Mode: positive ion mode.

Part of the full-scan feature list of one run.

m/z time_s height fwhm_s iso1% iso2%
471.361 1067 1.5e2 41 - -
598.501 1067 1.4e2 5 - -
490.409 1067 1.4e2 10 - -
424.357 1067 1.3e2 24 - -
425.368 1067 1.2e2 8 - -
540.435 1067 1.2e2 5 - -
511.389 1067 1.2e2 6 - -
379.299 1067 1.0e2 9 - -
512.499 1067 9.4e1 13 - -
723.601 1067 7.3e1 3 - -
610.172 1067 6.6e1 10 - -
978.817 1067 5.4e1 3 - -
642.552 1067 1.6e2 4 - -
664.647 1067 1.2e2 3 - -
484.825 1068 7.3e1 3 - -
104.008 1069 1.4e2 2 - -
134.957 1069 1.2e2 2 - -
421.789 1069 8.7e1 2 - -
508.816 1070 1.0e2 2 - -
195.989 1070 7.5e1 5 - -
183.955 1070 1.6e2 4 - -
148.933 1071 6.8e1 3 - -
284.831 1071 1.2e2 2 - -
170.963 1071 7.7e1 3 - -
429.752 1071 4.7e1 4 - -
270.882 1072 8.4e1 7 - -
199.983 1072 7.6e1 7 - -
163.990 1072 5.0e1 9 - -
155.977 1072 4.8e1 3 - -
279.857 1072 4.2e1 4 - -
300.890 1073 1.2e2 4 - -
130.007 1073 9.6e1 12 - -
277.857 1073 7.2e1 6 - -
310.875 1073 5.3e1 3 - -
253.837 1073 4.9e1 6 - -
158.002 1073 1.4e2 14 - -
294.856 1073 1.2e2 3 - -
304.871 1073 1.1e2 2 - -
110.518 1073 7.0e1 4 - -
291.852 1073 5.5e1 5 - -
